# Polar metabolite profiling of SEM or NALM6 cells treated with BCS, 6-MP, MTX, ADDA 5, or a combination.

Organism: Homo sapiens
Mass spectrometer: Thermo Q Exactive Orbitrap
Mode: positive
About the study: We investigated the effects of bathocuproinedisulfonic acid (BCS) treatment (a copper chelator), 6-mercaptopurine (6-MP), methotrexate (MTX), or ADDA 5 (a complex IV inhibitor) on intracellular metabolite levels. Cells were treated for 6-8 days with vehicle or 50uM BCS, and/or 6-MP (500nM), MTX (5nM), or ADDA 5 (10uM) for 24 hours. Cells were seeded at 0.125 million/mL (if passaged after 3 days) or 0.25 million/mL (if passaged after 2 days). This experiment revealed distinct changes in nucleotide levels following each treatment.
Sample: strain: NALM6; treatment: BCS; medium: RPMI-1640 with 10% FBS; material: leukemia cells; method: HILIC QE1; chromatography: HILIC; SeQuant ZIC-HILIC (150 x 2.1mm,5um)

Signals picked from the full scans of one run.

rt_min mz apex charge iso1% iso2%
15.94 236.123 7.3e4 - - -
15.94 537.082 3.4e4 - - -
15.94 325.143 3.4e4 - - -
15.94 178.061 3.3e4 - - -
15.94 167.106 3.2e4 - - -
15.97 205.060 4.3e4 - - -
15.97 168.946 3.5e4 - - -
15.97 166.013 3.4e4 - - -
15.99 206.113 4.8e4 - - -
15.99 141.051 3.9e4 - - -
16.05 364.023 3.8e4 - - -
16.05 193.133 3.3e4 - - -
16.08 168.138 3.3e4 - - -
16.10 192.076 5.3e4 - - -
16.10 196.133 3.9e4 - - -
16.10 301.089 3.7e4 - - -
16.13 233.967 4.0e4 - - -
16.13 193.122 3.8e4 - - -
16.13 164.103 3.5e4 - - -
16.13 121.076 3.3e4 - - -
16.13 130.097 3.1e4 - - -
16.19 302.247 3.9e4 - - -
16.21 184.108 4.3e4 - - -
16.21 186.039 3.8e4 - - -
16.21 211.078 3.8e4 - - -
16.21 188.091 3.0e4 - - -
16.24 237.108 7.5e4 - - -
16.24 621.318 5.7e4 - - -
16.24 328.175 3.8e4 - - -
16.24 182.009 3.8e4 - - -
16.27 451.010 5.7e4 - - -
16.27 150.018 5.1e4 - - -
16.27 100.075 4.9e4 - - -
16.27 219.097 4.9e4 - - -
16.27 117.138 4.2e4 - - -
16.27 245.194 4.1e4 - - -
16.27 118.090 4.0e4 - - -
16.27 272.185 3.9e4 - - -
16.27 218.066 3.2e4 - - -
16.29 710.220 8.7e4 - - -
16.29 180.029 3.3e4 - - -
16.32 390.877 3.6e4 - - -
16.32 335.944 3.6e4 - - -
16.32 236.164 3.2e4 - - -
16.35 145.108 3.8e4 - - -
16.35 172.169 3.1e4 - - -
16.38 621.568 3.8e4 - - -
16.38 113.034 3.4e4 - - -
16.40 709.791 7.0e4 - - -
16.43 363.010 4.4e4 - - -
16.43 338.341 3.3e4 - - -
16.46 419.113 4.3e4 - - -
16.46 190.034 4.0e4 - - -
16.46 226.159 3.9e4 - - -
16.46 326.105 3.9e4 - - -
16.46 180.174 3.9e4 - - -
16.46 314.196 3.5e4 - - -
16.49 162.087 6.2e4 - - -
16.49 166.086 4.8e4 - - -
16.49 96.044 4.8e4 - - -
16.49 225.196 4.2e4 - - -
16.49 311.113 3.4e4 - - -
16.49 438.840 3.1e4 - - -
16.51 421.000 3.1e5 1 15 -
16.51 119.081 9.8e4 - - -
16.51 240.142 4.9e4 - - -
16.51 144.076 4.3e4 - - -
16.51 335.944 4.3e4 - - -
16.51 140.070 3.9e4 - - -
16.51 209.164 3.8e4 - - -
16.51 377.984 3.6e4 - - -
16.51 437.345 3.2e4 - - -
16.51 173.136 3.1e4 - - -
16.54 425.955 9.9e4 - - -
16.54 447.937 5.5e4 - - -
16.54 445.011 4.9e4 - - -
16.54 145.170 3.9e4 - - -
16.54 121.028 3.9e4 - - -
16.57 233.085 3.8e4 - - -
16.57 174.997 3.3e4 - - -
16.57 278.903 3.1e4 - - -
16.57 208.169 3.1e4 - - -
16.60 354.152 4.1e4 - - -
16.60 189.196 3.6e4 - - -
16.60 416.264 3.3e4 - - -
16.62 272.185 4.0e4 - - -
16.68 126.066 4.8e4 - - -
16.68 100.039 3.8e4 - - -
16.70 828.254 4.8e4 - - -
16.70 123.117 3.3e4 - - -
16.70 415.389 3.3e4 - - -
16.70 231.097 3.2e4 - - -
16.73 151.021 4.4e4 - - -
16.73 203.102 3.8e4 - - -
16.73 313.175 3.5e4 - - -
16.73 261.120 3.1e4 - - -
16.76 168.102 4.3e4 - - -
16.76 166.086 4.2e4 - - -
16.76 145.170 3.4e4 - - -
16.76 227.073 3.1e4 - - -
16.79 196.169 3.6e4 - - -
16.79 244.088 3.4e4 - - -
16.79 183.101 3.3e4 - - -
16.81 176.103 2.6e5 - - -
16.81 238.180 4.0e4 - - -
16.81 118.090 4.0e4 - - -
16.81 168.069 3.8e4 - - -
16.81 202.921 3.8e4 - - -
16.81 252.144 3.1e4 - - -
16.84 621.318 7.4e4 - - -
16.84 248.091 4.5e4 - - -
16.84 236.164 4.0e4 - - -
16.84 215.139 3.1e4 - - -
16.87 222.148 4.0e4 - - -
16.87 828.087 3.8e4 - - -
16.90 177.087 2.8e5 - - -
16.90 193.122 4.5e4 - - -
16.90 137.096 3.8e4 - - -
16.90 220.133 3.0e4 - - -
16.95 828.421 4.4e4 - - -
16.95 311.114 3.5e4 - - -
16.95 227.127 3.4e4 - - -
17.01 710.363 6.8e4 - - -
17.01 378.874 4.6e4 - - -
17.01 173.136 4.2e4 - - -
17.01 188.091 4.0e4 - - -
17.01 273.167 3.6e4 - - -
17.01 176.082 3.3e4 - - -
17.03 151.021 4.1e4 - - -
17.03 130.097 3.6e4 - - -
17.06 621.443 7.9e4 - - -
17.06 161.071 5.7e4 - - -
17.06 353.955 4.7e4 - - -
17.06 113.034 4.0e4 - - -
17.06 326.105 3.9e4 - - -
17.06 437.345 3.8e4 - - -
17.06 123.091 3.4e4 - - -
17.06 170.044 3.4e4 - - -
17.06 140.045 3.3e4 - - -
17.09 354.152 3.7e4 - - -
17.09 148.096 3.3e4 - - -
17.09 452.246 3.3e4 - - -
17.14 219.982 3.4e4 - - -
17.17 97.076 3.2e4 - - -
17.17 178.061 3.1e4 - - -
17.20 213.123 4.5e4 - - -
17.20 174.001 4.1e4 - - -
17.20 185.026 4.1e4 - - -
17.20 227.211 4.1e4 - - -
17.20 167.034 3.9e4 - - -
17.20 208.169 3.6e4 - - -
17.20 261.120 3.3e4 - - -
17.25 710.363 6.7e4 - - -
17.28 237.993 3.5e4 - - -
17.31 203.102 4.2e4 - - -
17.36 165.094 6.6e4 - - -
17.36 182.009 3.6e4 - - -
